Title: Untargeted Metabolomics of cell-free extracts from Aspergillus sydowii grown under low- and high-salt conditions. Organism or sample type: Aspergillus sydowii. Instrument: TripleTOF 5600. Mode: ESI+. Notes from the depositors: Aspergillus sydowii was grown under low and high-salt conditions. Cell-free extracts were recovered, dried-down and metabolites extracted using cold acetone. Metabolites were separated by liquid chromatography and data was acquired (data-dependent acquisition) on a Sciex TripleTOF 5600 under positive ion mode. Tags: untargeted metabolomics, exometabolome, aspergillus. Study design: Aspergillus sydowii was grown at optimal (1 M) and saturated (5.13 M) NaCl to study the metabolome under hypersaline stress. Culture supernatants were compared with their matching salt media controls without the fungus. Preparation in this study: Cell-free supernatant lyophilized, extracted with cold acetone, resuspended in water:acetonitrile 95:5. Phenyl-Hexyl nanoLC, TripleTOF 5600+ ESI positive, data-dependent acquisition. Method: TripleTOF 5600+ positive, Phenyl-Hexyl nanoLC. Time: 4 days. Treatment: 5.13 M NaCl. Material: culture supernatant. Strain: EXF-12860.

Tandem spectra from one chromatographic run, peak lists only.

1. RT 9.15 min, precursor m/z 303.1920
peak_mz = 285.1825, 285.1289, 285.0627, 285.0381, 285.0058, 275.0508, 274.9695, 273.1796, 257.2520, 257.1894, 257.0979, 257.0365, 256.9958, 256.9630, 256.9271, 243.2312, 239.1765, 239.0450, 231.1731, 215.9697, 215.0915, 215.0257, 203.1116, 202.1057, 197.0732, 186.9631, 182.0528, 172.0916, 171.1114, 169.9659, 162.0769, 158.1180, 154.9673, 144.1017, 140.1049, 86.0972
rel. int. = 89, 8, 3, 4, 3, 4, 6, 9, 9, 6, 3, 7, 29, 5, 4, 3, 6, 4, 11, 5, 3, 11, 21, 8, 4, 3, 4, 3, 15, 8, 3, 100, 8, 32, 4, 4

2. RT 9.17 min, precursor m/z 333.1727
peak_mz = 315.1928, 313.0529, 297.1817, 296.2440, 287.1936, 287.1786, 287.1340, 287.0355, 273.1837, 269.1816, 269.0682, 251.1734, 231.1730, 223.1769, 188.1284, 185.1644, 174.1116, 171.1128, 158.1209, 156.1040, 152.1064, 144.1008, 138.0884, 132.1017, 128.1060, 114.0930, 86.0966, 72.0816
rel. int. = 28, 2, 38, 1, 2, 1, 2, 1, 16, 2, 1, 12, 15, 3, 100, 1, 52, 12, 1, 2, 2, 1, 1, 1, 2, 1, 3, 2

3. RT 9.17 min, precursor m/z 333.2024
peak_mz = 333.2041, 315.1875, 297.1821, 287.1979, 273.1805, 269.1770, 259.0451, 251.1747, 251.1624, 231.1737, 223.1823, 190.0719, 188.1286, 174.1121, 171.1131, 152.1038, 138.0898, 114.0951, 86.0960, 72.0816
rel. int. = 100, 16, 16, 1, 10, 2, 2, 5, 1, 16, 1, 1, 59, 31, 8, 2, 3, 1, 3, 1

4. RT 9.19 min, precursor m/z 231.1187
peak_mz = 231.1187, 214.0868, 213.1619, 213.1195, 213.0680, 213.0358, 202.9841, 195.0655, 189.9850, 189.1106, 188.9911, 186.1190, 185.1606, 185.0930, 185.0435, 185.0119, 184.9785, 173.1594, 173.1189, 173.0129, 172.1177, 171.1054, 167.0716, 160.9622, 143.9592, 143.1407, 143.1059, 143.0018, 140.9881, 139.0721, 132.1030, 129.0544, 128.9512, 89.0604, 86.0972, 72.0815
rel. int. = 100, 4, 3, 7, 4, 4, 3, 4, 11, 4, 7, 4, 6, 4, 5, 6, 5, 3, 6, 21, 3, 35, 6, 5, 5, 5, 7, 7, 5, 4, 6, 10, 3, 3, 6, 16

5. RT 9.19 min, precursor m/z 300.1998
peak_mz = 300.2030, 284.0487, 283.0470, 282.1880, 282.1009, 282.0804, 282.0529, 270.0324, 268.0172, 265.1284, 259.1260, 259.1164, 259.1017, 259.0588, 259.0384, 256.1029, 256.0406, 254.0094, 242.0371, 239.1069, 236.0874, 235.9478, 226.0015, 225.1321, 223.9835, 219.1227, 213.0047, 210.0784, 202.1046, 195.9495, 189.1315, 188.0092, 185.9709, 174.1254, 174.1104, 87.0436
rel. int. = 12, 100, 5, 7, 5, 3, 21, 2, 10, 3, 3, 7, 2, 4, 2, 5, 3, 2, 2, 2, 3, 2, 6, 2, 2, 20, 2, 2, 2, 3, 8, 5, 8, 2, 3, 3

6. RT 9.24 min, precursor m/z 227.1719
peak_mz = 211.0242, 209.1564, 209.1157, 209.0930, 209.0544, 209.0029, 201.0627, 199.1402, 195.1380, 185.8949, 184.9805, 181.1345, 181.0988, 181.0579, 181.0409, 181.0125, 177.1299, 171.1158, 169.0934, 169.0351, 168.9783, 167.0883, 165.0557, 158.9646, 153.1266, 153.0987, 149.1337, 139.1089, 139.0367, 135.1169, 125.1311, 111.1179, 97.1017, 97.0666, 83.0857, 71.0858
rel. int. = 13, 100, 9, 26, 10, 6, 4, 4, 6, 4, 15, 25, 5, 4, 4, 4, 12, 8, 12, 11, 14, 5, 4, 4, 33, 13, 21, 8, 11, 25, 5, 9, 11, 5, 7, 4

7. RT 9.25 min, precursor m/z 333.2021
peak_mz = 333.2050, 315.2180, 315.1996, 315.1858, 297.1898, 287.1995, 273.1891, 273.1704, 269.0639, 251.1749, 231.1717, 223.1768, 188.1246, 184.0930, 174.1128, 171.1127, 152.1053, 144.1072, 138.0884, 114.0931, 86.0982
rel. int. = 100, 2, 8, 3, 28, 2, 10, 3, 3, 10, 14, 4, 48, 1, 36, 7, 3, 2, 1, 1, 2

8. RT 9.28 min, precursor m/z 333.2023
peak_mz = 333.2025, 315.1954, 297.1820, 287.1987, 275.0094, 273.1841, 269.1946, 251.1774, 243.1698, 231.1713, 223.1794, 201.0315, 188.1284, 184.0992, 174.1123, 171.1137, 170.1177, 158.1164, 156.1035, 152.1060, 138.0915, 128.1068, 114.0926, 86.0974, 72.0819
rel. int. = 100, 16, 18, 1, 1, 9, 1, 6, 1, 9, 1, 1, 55, 1, 35, 6, 1, 1, 1, 1, 1, 2, 1, 2, 1

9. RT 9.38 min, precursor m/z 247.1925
peak_mz = 229.1963, 229.1328, 229.0877, 229.0014, 228.9629, 228.9251, 206.0243, 205.9880, 201.1861, 201.0660, 200.9897, 199.1837, 193.0904, 188.9853, 188.0145, 186.9937, 183.1193, 183.1072, 181.0974, 175.9750, 160.9539, 160.0136, 159.9442, 158.9745, 155.0011, 143.0032, 142.9421, 131.9525, 113.1318, 99.1174, 89.0590, 87.1009, 86.0976, 85.1018, 71.0870, 57.0717
rel. int. = 27, 18, 29, 18, 13, 44, 30, 15, 35, 18, 43, 14, 12, 70, 83, 16, 19, 17, 38, 14, 29, 16, 16, 100, 15, 16, 13, 13, 13, 14, 33, 40, 58, 31, 41, 24

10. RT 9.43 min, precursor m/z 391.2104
peak_mz = 391.2098, 373.1942, 373.0944, 373.0503, 372.9704, 358.0653, 355.1876, 355.0920, 355.0699, 355.0257, 345.0983, 345.0654, 337.1826, 327.1336, 316.9531, 313.0067, 307.1663, 299.0753, 283.0467, 281.0560, 279.1676, 268.9933, 242.1137, 233.0402, 230.1350, 229.1604, 225.0589, 224.0697, 223.0661, 214.9222, 212.9277, 209.0363, 207.0344, 171.1107, 167.0364, 149.0235
rel. int. = 51, 39, 8, 8, 12, 18, 100, 11, 10, 12, 7, 7, 7, 9, 9, 6, 45, 7, 14, 11, 14, 6, 6, 7, 10, 11, 19, 16, 11, 20, 7, 10, 9, 10, 20, 87

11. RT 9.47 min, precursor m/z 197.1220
peak_mz = 197.1223, 180.0660, 179.1747, 179.1431, 179.1104, 179.0828, 179.0342, 169.0452, 168.9997, 162.0556, 161.1328, 161.0768, 161.0250, 155.9709, 155.0782, 154.0863, 151.1482, 151.0870, 151.0715, 151.0377, 141.0906, 141.0683, 140.9722, 139.1108, 139.0444, 137.1294, 137.0964, 137.0694, 136.0763, 129.0660, 123.1173, 123.0031, 121.1029, 119.0508, 105.0339, 98.9856
rel. int. = 100, 2, 6, 4, 3, 27, 22, 4, 2, 5, 2, 3, 8, 3, 2, 6, 4, 4, 2, 17, 7, 4, 2, 2, 2, 2, 2, 3, 12, 2, 3, 9, 3, 3, 6, 3

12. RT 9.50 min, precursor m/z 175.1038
peak_mz = 158.1040, 157.1198, 157.1008, 157.0708, 156.9574, 147.1147, 147.0882, 147.0391, 145.0628, 139.0755, 133.9319, 133.0976, 133.0094, 132.1014, 131.0655, 130.9624, 129.1260, 129.1017, 129.0655, 129.0223, 128.9508, 121.1018, 119.0854, 117.0883, 116.9776, 115.0565, 111.1177, 99.0807, 89.0605, 87.0444, 86.0961, 83.0848, 71.0869, 61.0293, 59.0524, 57.0713
rel. int. = 4, 3, 14, 33, 5, 5, 10, 5, 4, 3, 3, 10, 4, 100, 7, 3, 17, 44, 4, 8, 32, 4, 5, 9, 3, 13, 6, 5, 21, 17, 47, 3, 4, 13, 6, 4

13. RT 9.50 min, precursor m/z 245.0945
peak_mz = 245.0943, 227.1746, 204.0033, 199.1801, 197.0930, 188.9930, 181.0961, 132.1021, 86.0970, 69.0708
rel. int. = 21, 4, 1, 18, 38, 1, 2, 8, 100, 2

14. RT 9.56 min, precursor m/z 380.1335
peak_mz = 380.1351, 362.1246, 362.0351, 344.1053, 339.0639, 322.1031, 321.0851, 320.1131, 304.0169, 302.1006, 293.0518, 292.1246, 292.0483, 291.1003, 291.0442, 282.1007, 276.0850, 275.0903, 268.0902, 268.0767, 265.1249, 262.1135, 258.0048, 254.1025, 248.0911, 237.1174, 236.0923, 233.0314, 222.9797, 220.9976, 218.9850, 205.0504, 197.9625, 195.1192, 176.0749, 95.0516
rel. int. = 98, 85, 2, 4, 29, 3, 3, 5, 3, 3, 11, 4, 3, 3, 4, 10, 5, 4, 6, 3, 3, 3, 4, 60, 3, 2, 100, 3, 3, 4, 2, 3, 5, 3, 2, 5

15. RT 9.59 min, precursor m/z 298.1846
peak_mz = 282.0536, 253.1339, 163.0442, 145.0281, 136.0612
rel. int. = 21, 1, 4, 2, 100

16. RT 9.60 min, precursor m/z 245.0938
peak_mz = 227.1763, 199.1808, 197.0929, 181.0963, 169.0952, 141.0645, 132.1017, 86.0973, 69.0721
rel. int. = 2, 22, 74, 2, 1, 1, 12, 100, 2

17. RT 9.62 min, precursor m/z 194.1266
peak_mz = 194.1284, 177.0771, 176.1181, 176.0661, 176.0357, 175.9233, 170.9172, 165.8978, 158.0009, 153.0192, 152.9157, 152.9004, 152.0556, 148.0737, 144.0673
rel. int. = 100, 1, 77, 4, 1, 1, 2, 1, 1, 1, 1, 2, 1, 2, 1

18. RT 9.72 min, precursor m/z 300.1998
peak_mz = 284.0517, 282.1062, 282.0538, 268.0166, 239.1500, 189.1248, 165.0415, 147.0264, 138.0637, 137.0640, 136.0613, 133.0869
rel. int. = 16, 2, 3, 1, 9, 2, 4, 2, 5, 11, 100, 1

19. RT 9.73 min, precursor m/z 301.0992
peak_mz = 285.0470, 284.1566, 284.0535, 283.1459, 283.1176, 283.1013, 283.0610, 283.0417, 282.8940, 273.1479, 267.0021, 265.1138, 265.0676, 255.2115, 255.1893, 255.0931, 255.0641, 243.2288, 242.0407, 240.1537, 237.1304, 237.0365, 223.0625, 213.2212, 213.0787, 209.0501, 197.0849, 185.9695, 158.1178, 139.0761, 138.0616, 137.0632, 136.0612, 85.1041, 83.0860, 71.0867
rel. int. = 73, 4, 7, 5, 10, 4, 33, 8, 9, 4, 11, 7, 6, 4, 4, 10, 19, 6, 4, 19, 4, 4, 5, 6, 9, 7, 4, 11, 9, 4, 7, 100, 87, 4, 4, 4

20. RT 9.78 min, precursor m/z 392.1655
peak_mz = 383.1574, 374.2021, 374.1208, 374.1027, 359.0706, 358.0760, 357.0606, 356.1950, 349.1527, 348.0226, 347.0147, 346.1504, 346.0453, 346.0247, 346.0003, 334.0443, 328.1164, 316.1203, 310.0918, 308.1746, 304.1224, 304.0154, 302.1400, 300.1232, 300.1064, 284.0515, 282.0549, 280.1597, 258.0112, 241.0791, 202.0794, 201.0877, 195.1087, 181.0964, 150.0291, 149.0220
rel. int. = 25, 28, 44, 24, 22, 28, 21, 55, 23, 27, 54, 24, 30, 35, 92, 28, 59, 52, 23, 34, 28, 61, 48, 28, 32, 42, 25, 26, 30, 35, 59, 24, 32, 31, 28, 100

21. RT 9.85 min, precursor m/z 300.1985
peak_mz = 300.1960, 284.0506, 282.0938, 282.0543, 239.1487, 189.1289, 165.0393, 147.0272, 138.0648, 137.0637, 136.0608, 133.0844
rel. int. = 2, 16, 1, 4, 9, 2, 4, 2, 5, 10, 100, 1

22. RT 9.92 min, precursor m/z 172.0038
peak_mz = 172.0068, 154.1285, 154.0889, 153.9956, 141.9583, 139.9872, 130.9669, 126.1331, 126.0923, 125.9867, 116.0688, 112.9554, 111.9879, 97.9688, 89.9408, 84.9598
rel. int. = 48, 1, 2, 100, 4, 3, 17, 1, 2, 3, 1, 3, 1, 1, 1, 2

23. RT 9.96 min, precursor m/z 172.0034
peak_mz = 172.0056, 154.0936, 153.9955, 141.9603, 139.9870, 130.9653, 126.0922, 125.9863, 116.0665, 112.9550, 84.9588
rel. int. = 41, 2, 100, 1, 2, 11, 1, 3, 1, 1, 2

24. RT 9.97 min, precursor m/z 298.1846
peak_mz = 282.0527, 282.0112, 281.0532, 266.0208, 253.1315, 235.1163, 207.1310, 207.1185, 163.0432, 145.0332, 136.0613, 131.0681
rel. int. = 81, 1, 3, 5, 11, 2, 1, 2, 3, 2, 100, 1

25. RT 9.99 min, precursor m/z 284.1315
peak_mz = 267.9931, 267.1484, 267.1086, 266.1580, 266.0974, 266.0472, 265.9805, 249.1335, 242.9200, 239.1496, 238.9650, 238.2175, 238.0717, 237.9256, 231.1272, 221.1280, 221.0999, 213.1096, 196.9551, 196.1316, 195.9110, 195.1247, 191.0904, 183.9147, 177.1103, 151.0937, 147.0645, 143.0676, 133.0839, 103.0423, 89.0604
rel. int. = 2, 1, 11, 2, 3, 1, 1, 1, 2, 100, 1, 1, 3, 2, 4, 1, 11, 2, 3, 1, 1, 2, 2, 1, 4, 2, 2, 2, 11, 2, 4

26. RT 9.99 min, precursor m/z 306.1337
peak_mz = 306.1380, 288.2025, 288.1611, 288.1231, 288.1030, 261.1013, 260.1324, 260.0497, 260.0372, 260.0197, 248.0298, 245.0910, 244.0441, 237.0670, 235.1008, 220.9914, 219.1753, 219.0614, 218.9992, 218.0467, 218.0373, 218.0222, 217.0430, 214.1004, 213.9982, 208.1024, 201.0515, 190.1381, 188.0670, 177.0535, 173.0554, 162.1366, 128.9630, 108.0773, 107.0475, 70.0671
rel. int. = 100, 12, 8, 37, 6, 5, 21, 6, 3, 4, 3, 2, 3, 2, 6, 4, 20, 98, 4, 4, 6, 8, 2, 3, 4, 24, 13, 5, 2, 6, 2, 3, 3, 2, 2, 18

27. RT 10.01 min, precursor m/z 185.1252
peak_mz = 185.1279, 170.1120, 167.1379, 167.1064, 167.0676, 167.0408, 157.1312, 149.1287, 149.0902, 149.0638, 143.9585, 143.0749, 140.9951, 140.1086, 139.9892, 139.9785, 139.9635, 139.0792, 132.9640, 127.0276, 126.9673, 125.0590, 121.1030, 115.9641, 114.9571, 112.1129, 109.0630, 107.0872, 99.9697, 97.1052, 95.0463, 93.0697, 86.0956, 85.0629, 83.0857, 69.0712
rel. int. = 100, 2, 5, 34, 12, 2, 9, 2, 4, 3, 63, 3, 12, 7, 5, 2, 4, 5, 3, 2, 6, 5, 5, 5, 14, 4, 2, 3, 12, 4, 2, 2, 7, 2, 2, 3

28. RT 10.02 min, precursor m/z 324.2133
peak_mz = 306.1855, 306.1451, 306.1213, 306.0882, 306.0695, 288.0859, 280.0683, 279.1957, 278.2147, 276.0526, 246.0895, 245.0603, 236.9781, 235.0458, 230.0938, 211.1487, 208.1087, 203.0314, 202.1191, 202.0990, 192.1242, 184.0603, 166.9908, 162.0747, 150.0701, 149.0202, 145.0537, 145.0465
rel. int. = 8, 50, 12, 24, 4, 8, 17, 4, 8, 11, 4, 7, 7, 4, 14, 40, 100, 3, 18, 29, 11, 3, 12, 3, 3, 30, 8, 3

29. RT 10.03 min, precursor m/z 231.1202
peak_mz = 213.1281, 213.1110, 213.0821, 212.9986, 203.1410, 203.0778, 195.1030, 191.0235, 189.9897, 186.1209, 185.1712, 185.1304, 185.0814, 185.0113, 173.0088, 171.1000, 167.1120, 167.0747, 161.1336, 160.9548, 149.0959, 144.0026, 143.9612, 143.1483, 143.1031, 143.0715, 142.9970, 138.9909, 133.0904, 133.0800, 130.9776, 129.0580, 128.9502, 111.0451, 89.0589, 69.0705
rel. int. = 31, 33, 44, 22, 17, 26, 70, 21, 56, 21, 21, 21, 41, 47, 58, 80, 35, 20, 23, 48, 46, 29, 41, 52, 42, 90, 34, 21, 26, 29, 21, 100, 33, 19, 17, 25

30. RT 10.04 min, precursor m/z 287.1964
peak_mz = 287.2000, 270.9485, 269.2107, 269.1437, 269.0652, 269.0456, 269.0105, 245.8893, 242.1516, 241.1792, 241.1096, 241.0472, 240.9776, 229.1467, 229.0079, 226.0603, 223.0342, 213.8602, 211.1043, 205.1018, 201.0658, 199.2133, 199.1708, 199.0982, 199.0309, 197.1213, 171.0925, 142.1219, 139.1473, 128.1086, 127.0388, 113.0613, 111.1155, 89.0569, 83.0873, 69.0719
rel. int. = 100, 3, 2, 2, 13, 7, 3, 3, 10, 2, 3, 2, 3, 4, 3, 3, 3, 3, 7, 4, 8, 9, 27, 4, 8, 4, 3, 83, 9, 7, 3, 6, 33, 3, 7, 6

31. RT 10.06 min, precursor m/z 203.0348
peak_mz = 203.0373, 185.1532, 185.1301, 185.0836, 185.0216, 175.1487, 167.0685, 161.9767, 161.9681, 161.0894, 157.9851, 157.0827, 157.0658, 157.0324, 147.1132, 147.0773, 145.1192, 143.9879, 143.9811, 141.0270, 133.9241, 133.0911, 131.9452, 129.0937, 129.0699, 128.9489, 127.0386, 119.0836, 115.9626, 115.1093, 115.0750, 91.0552, 89.9372, 71.0448, 69.0689, 57.0734
rel. int. = 32, 1, 3, 2, 3, 2, 1, 4, 2, 4, 2, 5, 2, 8, 6, 4, 8, 2, 2, 2, 2, 2, 4, 5, 6, 5, 100, 2, 1, 5, 7, 2, 1, 3, 2, 3

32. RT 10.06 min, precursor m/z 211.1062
peak_mz = 211.1055, 194.0916, 193.2041, 193.1434, 193.1218, 193.0951, 193.0600, 193.0463, 193.0106, 183.1137, 183.0598, 181.0987, 181.0846, 175.1534, 175.0837, 175.0685, 169.9025, 169.0950, 169.0644, 165.1368, 165.1084, 165.0616, 165.0511, 153.1305, 152.9854, 151.0767, 147.0890, 123.0508, 123.0403, 123.0045, 105.0400, 105.0305, 91.0525, 81.0662
rel. int. = 100, 1, 1, 1, 1, 26, 1, 1, 1, 4, 1, 4, 1, 1, 2, 1, 3, 1, 1, 3, 1, 2, 3, 3, 1, 3, 2, 2, 2, 1, 1, 1, 1, 1

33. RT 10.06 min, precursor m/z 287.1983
peak_mz = 269.1508, 199.2209, 199.0138, 142.1248, 139.1450, 131.0828, 111.1176, 74.0587, 69.0721
rel. int. = 4, 15, 35, 100, 6, 3, 37, 9, 2

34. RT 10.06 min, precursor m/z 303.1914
peak_mz = 303.1951, 285.1862, 285.1182, 285.0584, 273.1945, 273.1742, 258.1674, 257.2513, 257.1947, 257.1585, 257.1186, 257.0736, 257.0476, 257.0193, 256.9557, 256.9334, 256.9176, 245.1860, 243.1596, 243.0823, 241.1076, 239.0276, 231.1669, 217.9891, 207.1219, 205.0984, 197.0864, 186.9902, 186.1147, 178.0835, 177.1011, 144.0996, 126.0882, 120.0834, 103.0796, 89.0596
rel. int. = 100, 16, 9, 7, 3, 3, 3, 3, 4, 2, 9, 3, 2, 1, 2, 3, 1, 2, 3, 2, 3, 2, 1, 2, 2, 39, 2, 2, 5, 5, 8, 47, 5, 1, 1, 1

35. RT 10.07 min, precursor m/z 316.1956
peak_mz = 316.1935, 298.1002, 298.0076, 282.0544, 282.0456, 281.0342, 270.1041, 270.0791, 270.0253, 270.0005, 263.1743, 263.1498, 258.0201, 245.1489, 228.1447, 227.0374, 224.0708, 224.0548, 223.0710, 223.0604, 219.1228, 217.1473, 208.0387, 199.1801, 199.1430, 191.9960, 175.0959, 173.1383, 173.1281, 171.1496, 160.9954, 157.0883, 131.0709, 116.0694, 87.0450, 72.0799
rel. int. = 21, 4, 7, 11, 4, 4, 9, 8, 7, 3, 2, 100, 7, 7, 11, 3, 17, 13, 8, 9, 6, 3, 15, 4, 60, 4, 87, 3, 6, 36, 4, 10, 12, 8, 35, 5

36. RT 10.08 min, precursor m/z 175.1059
peak_mz = 175.1069, 157.1135, 157.0955, 157.0680, 157.0208, 144.0902, 140.0834, 133.9256, 132.1012, 129.1239, 129.1004, 129.0657, 128.9474, 115.0641, 115.0535, 111.0483, 101.0349, 89.0566, 87.0429, 86.0972, 69.0707, 61.0293, 59.0497
rel. int. = 78, 5, 15, 10, 2, 2, 3, 1, 100, 4, 36, 1, 9, 1, 5, 1, 6, 8, 7, 45, 4, 7, 3

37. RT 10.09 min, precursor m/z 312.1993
peak_mz = 312.1948, 310.1733, 294.1780, 294.1336, 294.1023, 271.2664, 271.0904, 271.0555, 270.9371, 267.1534, 267.1372, 266.1090, 266.0487, 265.9812, 249.9646, 249.1473, 249.1323, 248.0927, 248.0690, 246.0708, 235.9412, 231.1245, 229.2176, 224.0655, 222.0891, 221.0809, 220.9987, 213.0986, 208.0353, 207.0305, 198.9401, 187.0946, 175.9890, 173.1273, 143.0686, 136.0592
rel. int. = 64, 5, 11, 12, 19, 54, 6, 5, 5, 25, 25, 8, 12, 8, 8, 9, 9, 14, 6, 8, 4, 100, 6, 9, 34, 8, 7, 15, 11, 8, 5, 13, 6, 9, 30, 5

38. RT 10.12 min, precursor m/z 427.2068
peak_mz = 425.2317, 409.2025, 409.1735, 409.1421, 409.0650, 391.2144, 391.1940, 391.1794, 381.1453, 373.1876, 373.1703, 364.8137, 363.7105, 363.1985, 355.1795, 345.1786, 344.6703, 343.1995, 343.1704, 343.1513, 329.1832, 297.0842, 296.0540, 295.0547, 284.1692, 271.1545, 265.1537, 264.1251, 253.0584, 245.2020, 245.1844, 227.1438, 196.0921, 185.1181, 171.0761, 120.0779
rel. int. = 5, 23, 6, 13, 6, 13, 35, 18, 8, 13, 6, 6, 15, 40, 7, 6, 6, 9, 100, 19, 4, 4, 4, 4, 12, 10, 8, 8, 6, 8, 7, 6, 20, 14, 14, 6

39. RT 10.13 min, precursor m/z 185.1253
peak_mz = 185.1269, 168.0812, 167.1624, 167.1438, 167.1028, 167.0670, 167.0037, 157.1385, 157.1246, 157.1014, 149.1407, 149.1271, 147.1146, 143.9604, 140.9966, 140.9890, 140.1074, 140.1028, 139.9852, 139.9573, 139.1066, 139.0736, 139.0309, 138.9926, 127.0201, 125.1015, 125.0620, 115.9633, 114.9542, 111.1163, 99.9686, 98.9612, 98.9572, 97.1051, 86.0934, 69.0698
rel. int. = 100, 5, 1, 10, 10, 13, 3, 1, 4, 3, 4, 1, 1, 52, 3, 1, 1, 3, 11, 4, 1, 3, 3, 2, 3, 2, 4, 5, 17, 2, 8, 3, 2, 2, 1, 2

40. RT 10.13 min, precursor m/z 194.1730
peak_mz = 194.1695, 177.0971, 176.1174, 176.0826, 176.0686, 166.0842, 164.9914, 164.0721, 153.0176, 152.0809, 150.0702, 150.0457, 149.0620, 117.9369
rel. int. = 100, 17, 61, 35, 9, 17, 17, 17, 4, 8, 12, 18, 12, 4
